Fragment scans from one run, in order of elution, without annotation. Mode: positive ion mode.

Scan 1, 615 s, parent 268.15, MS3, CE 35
212.0270	100
213.0557	2
252.1400	7

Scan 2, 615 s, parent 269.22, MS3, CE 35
128.9842	2
197.1182	5
212.0683	37
213.0834	100
253.0814	8

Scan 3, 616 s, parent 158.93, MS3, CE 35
96.8372	100
112.9712	2
114.7506	19
118.0825	2
128.8037	3
135.9318	4

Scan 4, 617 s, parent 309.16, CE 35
147.1228	2
225.1493	15
273.1353	21
291.1563	100

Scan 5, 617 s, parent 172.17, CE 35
109.0461	4
112.8525	3
125.9868	6
129.1590	4
130.8688	100
153.9856	9
155.0996	3

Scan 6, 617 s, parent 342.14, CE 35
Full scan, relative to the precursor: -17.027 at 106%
125.9430	8
145.0023	6
162.0527	36
163.0084	10
180.0678	20
264.0876	5
306.2007	12
319.1920	5
324.1380	100
325.0977	6

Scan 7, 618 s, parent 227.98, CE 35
156.1811	2
184.1609	3
186.9361	100
207.1241	5
209.1876	8
210.1671	13
211.1713	5

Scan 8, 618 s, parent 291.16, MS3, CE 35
128.1871	2
130.0125	6
209.9131	11
213.0673	4
225.1182	100
255.1715	3
273.2680	49

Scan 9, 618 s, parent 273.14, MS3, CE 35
110.0393	8
128.0049	25
129.9448	6
161.1511	5
195.2055	14
210.3760	4
225.2365	100
226.9862	7
236.8877	10
255.1609	17

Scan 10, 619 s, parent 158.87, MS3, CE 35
96.8927	100
114.8866	48
117.9368	12
130.8419	3

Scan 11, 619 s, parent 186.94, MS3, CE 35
96.8196	9
114.8709	39
124.8718	44
142.7737	27
145.8733	100
158.8937	2
163.7590	8
169.1676	3

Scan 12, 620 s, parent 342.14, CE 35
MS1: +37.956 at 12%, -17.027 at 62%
125.9196	6
144.8674	4
162.0017	36
162.9703	9
179.9877	18
270.8426	7
306.0414	11
307.1527	4
324.1725	100
325.0605	11

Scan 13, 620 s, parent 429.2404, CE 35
204.0479	23
335.7436	41
361.1527	47
366.2280	28
372.3770	54
383.2239	59
411.2272	52
417.6929	87
418.9662	100

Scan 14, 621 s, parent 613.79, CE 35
240.0464	20
468.3123	35
493.0392	32
514.9553	25
535.2318	20
558.7380	100

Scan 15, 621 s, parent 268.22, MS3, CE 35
167.1383	2
183.9683	2
212.0712	100

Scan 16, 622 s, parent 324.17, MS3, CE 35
126.0493	20
144.0186	100
162.1555	85
205.3445	9
270.3317	6
305.9638	51

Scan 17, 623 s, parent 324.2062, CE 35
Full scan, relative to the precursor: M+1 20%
268.1635	100

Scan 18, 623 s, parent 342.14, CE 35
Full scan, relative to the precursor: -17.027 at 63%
126.0096	3
144.1673	3
162.0416	38
163.1094	5
180.0521	10
288.2725	3
289.0571	2
306.1427	2
324.1490	100
325.0758	8

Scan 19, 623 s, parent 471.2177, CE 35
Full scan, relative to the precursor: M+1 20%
147.1387	7
225.0847	43
255.0911	15
288.9613	3
291.3060	3
308.9396	3
369.2696	4
425.1434	7
435.3481	75
453.3286	100

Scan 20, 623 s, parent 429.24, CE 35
341.9644	68
345.0630	36
361.0267	100
368.9010	31

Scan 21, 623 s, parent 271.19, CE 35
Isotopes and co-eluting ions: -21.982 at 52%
94.9173	8
139.0770	11
211.1778	17
215.2329	7
224.9720	100
227.1091	11
229.9636	8
243.1546	12
253.2014	58
254.2372	8

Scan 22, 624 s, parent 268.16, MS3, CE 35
212.1240	100
252.0388	8

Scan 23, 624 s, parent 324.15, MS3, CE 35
144.0523	15
162.0367	100
288.0215	4
306.1630	52

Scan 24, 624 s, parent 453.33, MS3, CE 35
225.1910	55
273.3706	49
418.1503	45
435.4586	100

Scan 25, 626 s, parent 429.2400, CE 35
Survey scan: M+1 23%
193.0200	22
214.8906	12
249.8739	43
274.8303	42
283.2970	37
292.9656	35
344.9291	100
361.1130	69
383.2234	40
413.8311	31

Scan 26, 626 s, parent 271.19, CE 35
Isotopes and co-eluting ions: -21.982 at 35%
194.2346	3
198.1997	5
202.7708	9
224.9032	100
226.9123	3
229.2662	2
241.2944	2
253.0326	25
254.1512	12
255.1942	3

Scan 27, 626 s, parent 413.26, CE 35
188.9964	29
260.9807	12
276.7474	85
301.3278	100
328.9862	6
345.0643	41
366.9781	4
394.6545	7

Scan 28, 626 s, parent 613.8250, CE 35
396.7556	4
409.9042	24
430.8081	10
477.1029	100
546.0175	28
566.8171	22
568.1895	53

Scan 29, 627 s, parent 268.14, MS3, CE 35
212.0474	100
252.3044	4

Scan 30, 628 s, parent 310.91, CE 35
226.9085	8
242.8007	100
292.1795	3

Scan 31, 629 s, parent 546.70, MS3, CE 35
258.9515	2
275.0575	4
394.4810	27
410.7907	58
462.7283	60
478.8120	100

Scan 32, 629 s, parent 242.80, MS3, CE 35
106.8153	20
174.9397	100

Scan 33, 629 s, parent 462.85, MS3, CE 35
258.9092	4
267.5746	2
310.9062	13
326.6701	36
378.5526	21
394.7946	100

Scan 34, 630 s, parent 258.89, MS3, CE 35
122.7918	73
190.8143	100

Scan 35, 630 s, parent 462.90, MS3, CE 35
135.2966	3
242.8608	20
258.6816	25
278.0879	4
310.8528	3
326.4391	24
327.0789	96
378.8897	61
394.7771	100

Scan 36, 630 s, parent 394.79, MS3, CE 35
122.9024	3
137.7661	4
242.7589	2
258.8381	100
326.7184	11

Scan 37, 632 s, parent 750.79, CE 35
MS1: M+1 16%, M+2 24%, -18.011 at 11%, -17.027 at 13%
394.7474	5
462.7552	25
478.6930	34
530.8683	16
546.6736	12
598.7763	52
614.6107	100
666.7579	30
682.5943	43

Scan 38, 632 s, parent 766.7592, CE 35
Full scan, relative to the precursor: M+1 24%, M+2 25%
462.8109	14
478.7322	46
546.2888	9
546.9191	18
562.5589	15
598.9283	4
614.6402	63
630.6282	100
682.6136	67
698.5284	37

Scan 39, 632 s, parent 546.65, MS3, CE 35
275.0014	9
342.8696	3
394.6286	31
410.6753	98
462.7108	100
478.7358	71

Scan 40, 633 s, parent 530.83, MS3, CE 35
243.1111	2
258.9117	13
326.7758	8
378.9152	5
394.8006	90
446.8605	34
462.7756	100

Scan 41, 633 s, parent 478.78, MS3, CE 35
242.8430	3
258.8567	15
274.9119	6
326.7062	11
342.7704	69
394.7608	95
410.7380	100

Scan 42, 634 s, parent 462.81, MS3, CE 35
258.8196	13
310.8849	4
326.8650	31
378.7188	17
394.7726	100

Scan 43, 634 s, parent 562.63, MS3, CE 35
274.6385	10
290.9165	3
358.6650	3
410.7036	22
426.7280	30
478.7491	100
494.6973	40

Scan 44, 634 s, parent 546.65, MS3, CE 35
259.2341	9
274.8350	10
326.8391	4
378.6509	17
394.9734	100
410.1797	22
410.7816	44
462.6725	82
478.9493	44

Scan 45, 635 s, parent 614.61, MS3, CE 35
342.6286	3
394.6882	5
410.7891	8
462.7983	29
478.8123	100
530.7647	18
581.4283	4

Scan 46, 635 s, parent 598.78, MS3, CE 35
326.9713	2
378.7224	5
446.4352	4
447.1063	2
462.7125	100
514.9894	2
530.7692	15

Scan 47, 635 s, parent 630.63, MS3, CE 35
275.0984	4
342.9631	7
395.1398	6
410.7506	13
478.8837	100
494.7766	66
546.7868	43
562.6315	7

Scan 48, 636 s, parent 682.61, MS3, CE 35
394.9709	8
446.9325	3
462.5350	16
478.5087	11
530.7640	29
546.7627	100
598.4619	20
599.1998	4
614.6705	4

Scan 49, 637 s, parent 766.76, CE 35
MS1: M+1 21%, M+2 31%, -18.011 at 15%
462.8377	27
478.7366	59
494.7095	41
546.7173	40
562.6506	12
614.6143	69
630.5381	100
682.0775	13
682.8041	65
698.5861	44

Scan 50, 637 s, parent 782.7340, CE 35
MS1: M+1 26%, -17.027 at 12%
478.7714	26
494.6601	47
546.7410	24
562.6848	35
614.6552	17
630.5725	100
646.6740	59
698.1044	15
698.7134	91
714.5380	31

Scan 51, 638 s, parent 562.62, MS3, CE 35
259.0793	2
274.1534	2
274.8109	4
342.9141	13
375.9385	4
410.6494	37
426.0348	4
426.7219	40
478.7795	100
494.7175	20

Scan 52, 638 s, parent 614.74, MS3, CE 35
258.8560	6
274.7171	3
342.9258	8
394.2739	6
394.9326	5
462.7953	60
478.7705	100
530.7620	40
545.7549	5
546.6175	6

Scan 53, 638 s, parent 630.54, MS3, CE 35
342.8005	3
394.8857	6
410.3085	11
410.9216	13
462.7940	5
478.7709	92
494.6926	100
546.5823	27
547.1904	5
562.2111	3

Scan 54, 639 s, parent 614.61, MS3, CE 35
342.8082	3
394.6928	5
410.8646	4
462.2777	7
462.8810	36
478.7564	100
528.6548	3
530.7077	4
546.5596	10

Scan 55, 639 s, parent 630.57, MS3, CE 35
342.4147	40
478.7883	100
494.6609	48
546.5747	14

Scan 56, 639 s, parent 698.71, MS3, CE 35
410.7867	13
462.7625	15
478.7324	91
494.8014	15
530.7344	11
546.7758	77
562.6661	100
612.8206	10
614.6578	29
630.5348	45

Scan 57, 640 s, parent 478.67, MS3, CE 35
258.9449	3
275.1361	6
326.7931	23
342.6052	20
394.8187	72
410.7342	100

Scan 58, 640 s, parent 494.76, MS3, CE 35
274.9224	3
342.5666	16
358.7863	24
410.7224	100
426.6953	27

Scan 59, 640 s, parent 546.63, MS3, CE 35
243.0391	2
258.9487	2
274.8223	25
340.2158	8
394.7520	22
410.2002	8
410.8174	100
462.8162	92
478.7087	89

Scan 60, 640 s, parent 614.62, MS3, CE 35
394.8060	23
462.6643	28
478.7471	100
530.9873	3
546.4376	11
547.0729	8

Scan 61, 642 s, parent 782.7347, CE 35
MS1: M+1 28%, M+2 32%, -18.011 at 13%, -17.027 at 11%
478.6691	33
494.7576	43
510.6713	11
546.7835	18
562.5743	31
614.6274	29
630.6508	100
646.4650	73
698.6078	88
714.5460	38

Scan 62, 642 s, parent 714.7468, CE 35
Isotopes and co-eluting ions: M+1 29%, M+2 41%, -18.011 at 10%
410.1456	9
410.7583	16
426.7075	15
478.7216	30
494.7120	51
546.5869	11
562.6497	87
578.6459	42
630.6906	100
646.7137	24

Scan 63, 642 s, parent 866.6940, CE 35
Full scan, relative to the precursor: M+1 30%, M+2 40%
494.6979	11
562.6844	26
578.6684	15
630.6609	29
646.5514	25
698.6304	30
714.5926	59
730.4669	25
782.4443	100
798.2725	14

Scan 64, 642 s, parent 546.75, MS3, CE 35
394.6307	97
410.9321	57
462.6003	100
478.4922	26
479.1996	20
524.7599	16

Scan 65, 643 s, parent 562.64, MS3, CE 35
274.6883	13
410.6768	40
426.7642	32
478.6573	100
494.7971	34

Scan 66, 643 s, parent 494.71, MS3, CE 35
207.0154	3
274.8464	25
342.5872	35
358.8971	17
410.7751	100
426.7221	36

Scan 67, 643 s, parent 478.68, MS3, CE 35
233.1650	10
258.7998	16
274.9781	8
326.7769	39
342.7374	42
394.7025	75
401.8777	5
410.7063	100

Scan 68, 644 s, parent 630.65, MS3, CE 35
342.8130	3
359.0610	3
410.7921	10
426.6807	7
462.5622	6
478.6171	70
494.5717	100
546.8365	14
562.7077	16
613.0854	3

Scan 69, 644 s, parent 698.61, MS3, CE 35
274.7731	5
378.6562	15
463.0404	9
478.8963	24
494.6816	10
546.6658	48
562.7300	100
614.7237	82
623.4855	8
630.5092	57

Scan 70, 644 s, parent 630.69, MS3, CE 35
274.8862	14
342.6589	39
394.7004	13
410.5958	22
478.6975	79
494.5632	60
546.6072	52
560.9285	36
562.7043	100

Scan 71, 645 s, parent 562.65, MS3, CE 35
410.8585	36
427.0739	73
478.4943	100
494.8644	98

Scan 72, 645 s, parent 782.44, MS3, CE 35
463.0460	17
494.6309	9
562.4828	4
614.4694	19
630.5922	45
631.2084	15
646.8156	100
698.5483	27
714.8056	58
761.2281	17

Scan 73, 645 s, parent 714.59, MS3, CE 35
410.4753	8
426.6889	51
478.6768	49
494.3516	40
562.8379	48
574.7043	13
578.3444	35
628.4255	16
630.7418	100
646.6021	81

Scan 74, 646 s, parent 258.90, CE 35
122.8061	90
174.9452	3
190.7956	100

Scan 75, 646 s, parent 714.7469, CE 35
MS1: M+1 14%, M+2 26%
274.9475	8
426.7885	24
478.8251	21
494.6776	45
546.7465	14
562.7786	82
578.6500	56
630.6959	100
646.6274	52
647.3298	5

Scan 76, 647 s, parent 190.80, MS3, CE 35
122.8378	100

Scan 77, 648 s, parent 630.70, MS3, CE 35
356.7935	10
394.7522	36
426.4037	9
463.1124	10
478.6230	81
494.6295	100
544.9645	8
546.7447	86
561.6685	9
562.6723	82

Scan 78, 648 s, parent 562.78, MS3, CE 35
410.9442	47
426.9513	46
477.7806	8
478.4216	87
491.8695	21
494.9099	100

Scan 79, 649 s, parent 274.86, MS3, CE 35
122.8690	16
190.8580	100
206.8948	52

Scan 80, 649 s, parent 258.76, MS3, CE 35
122.8714	100
175.1074	9
190.9680	77

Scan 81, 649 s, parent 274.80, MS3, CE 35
122.9143	17
190.8680	100
206.8366	60

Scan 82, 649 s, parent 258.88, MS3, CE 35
122.8272	77
190.8335	100

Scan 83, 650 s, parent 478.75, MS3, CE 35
190.5431	21
258.8591	15
274.9285	19
326.9341	12
342.6291	26
394.7548	69
410.5958	100

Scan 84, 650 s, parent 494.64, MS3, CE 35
274.8275	25
342.6004	62
357.0966	25
358.8213	25
410.1367	20
426.7316	100

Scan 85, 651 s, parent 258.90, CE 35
122.7793	87
190.8089	100

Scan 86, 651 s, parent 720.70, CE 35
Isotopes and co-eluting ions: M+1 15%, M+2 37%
484.5922	4
500.7359	8
552.7348	8
568.7175	49
583.9607	6
584.6618	37
636.5931	100
652.7441	46

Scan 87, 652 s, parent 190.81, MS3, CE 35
122.8010	100

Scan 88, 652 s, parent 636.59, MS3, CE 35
410.9153	5
484.8119	25
500.6714	18
550.7792	2
552.6777	100
568.6116	79

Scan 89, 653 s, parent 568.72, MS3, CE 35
348.3670	4
364.9492	6
401.0660	13
416.6476	5
432.5907	44
484.8212	100
500.8076	60

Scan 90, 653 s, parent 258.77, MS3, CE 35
122.7511	76
175.5185	2
190.8386	100

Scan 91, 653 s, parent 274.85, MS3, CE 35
122.8187	21
190.8271	100
206.8365	71

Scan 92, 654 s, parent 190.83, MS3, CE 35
122.8231	100

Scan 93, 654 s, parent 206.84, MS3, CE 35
122.8841	100

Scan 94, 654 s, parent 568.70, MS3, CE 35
212.9250	2
348.8758	9
364.8586	3
388.9583	5
416.8210	15
432.8470	26
476.9491	8
484.7592	92
500.7706	100

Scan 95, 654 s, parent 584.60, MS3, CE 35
416.8444	4
432.2771	6
432.9209	13
500.7965	100
516.6673	21
538.4927	4

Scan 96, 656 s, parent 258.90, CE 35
122.8041	80
190.8641	100

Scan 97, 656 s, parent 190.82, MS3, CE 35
122.7845	100

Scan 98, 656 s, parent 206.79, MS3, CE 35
122.8082	100

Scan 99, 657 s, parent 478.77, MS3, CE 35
258.8651	11
274.8594	7
326.7766	4
342.7674	20
343.5338	3
394.8256	59
410.6724	100
411.4350	4
433.1347	5

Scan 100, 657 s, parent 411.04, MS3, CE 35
190.9607	4
230.9469	100
258.9915	5
274.9092	42
319.0426	66
326.9073	12

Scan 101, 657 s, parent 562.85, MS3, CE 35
336.8167	8
381.9709	8
410.7040	43
411.3623	9
427.0751	9
438.7399	10
478.8794	100
494.8098	95
502.5579	5
517.1331	21

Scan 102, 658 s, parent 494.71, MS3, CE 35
274.4615	4
275.1381	3
342.7819	19
358.7252	33
410.6247	100
411.2874	3
426.6539	28
448.9910	4

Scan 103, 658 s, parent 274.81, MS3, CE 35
122.8570	13
190.9090	100
206.8202	51

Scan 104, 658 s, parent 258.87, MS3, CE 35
122.8629	100
190.8042	95

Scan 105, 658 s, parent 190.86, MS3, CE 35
122.8951	100

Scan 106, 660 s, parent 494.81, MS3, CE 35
343.0350	8
358.9915	100
387.1257	5
410.8153	57
426.8102	88
448.9416	12

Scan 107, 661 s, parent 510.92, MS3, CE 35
359.0563	35
375.0435	100
379.1673	2
427.0184	78
438.6311	3
442.8947	68
464.8871	29

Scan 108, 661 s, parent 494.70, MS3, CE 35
274.6844	5
290.7850	3
342.7076	10
358.7571	21
410.1999	15
410.8555	100
426.2241	10
426.8301	43
449.0335	10

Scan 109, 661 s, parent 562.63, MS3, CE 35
411.2007	5
426.4220	18
478.0278	6
478.8202	67
490.9379	5
494.9121	100
516.9796	14

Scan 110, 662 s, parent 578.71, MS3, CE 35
426.7943	10
493.2802	3
494.7954	88
510.8711	100
532.9560	6

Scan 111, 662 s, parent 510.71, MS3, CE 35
275.0199	6
290.7083	3
342.8187	10
358.5226	17
359.1699	29
375.0590	28
426.2439	12
426.8824	100
442.8367	33
464.8138	11

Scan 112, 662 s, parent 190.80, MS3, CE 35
122.8583	100

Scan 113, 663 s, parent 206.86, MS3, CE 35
114.1797	2
122.9119	100

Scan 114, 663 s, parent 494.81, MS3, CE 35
255.4868	2
274.7180	8
342.8334	14
359.0580	100
410.9103	40
426.8825	93
448.9605	38

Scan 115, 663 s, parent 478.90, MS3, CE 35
299.0324	5
325.9692	2
341.3611	2
342.9424	28
394.4722	39
395.1057	4
410.8711	100
433.0079	11

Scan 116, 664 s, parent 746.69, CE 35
494.7466	10
510.6887	28
526.6130	9
578.8001	21
594.6573	33
616.8891	7
662.0065	9
662.6371	100
700.2912	13
700.9279	25

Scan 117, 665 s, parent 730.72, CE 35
426.6687	5
494.6788	21
562.8353	9
578.5850	42
594.7482	11
601.0997	5
646.5779	100
662.6536	19
684.1609	17
684.8773	38

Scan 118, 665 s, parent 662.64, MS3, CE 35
426.2093	3
426.8246	5
442.9112	4
494.8279	23
510.2378	7
510.8579	63
526.7541	26
578.6860	100
594.7255	14
616.7587	42

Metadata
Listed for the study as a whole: food metagenome, blank sample
Acquired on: LTQ-FT (Thermo Fisher Scientific)
Sample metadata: food: Liquid milk; organism: food metagenome
Data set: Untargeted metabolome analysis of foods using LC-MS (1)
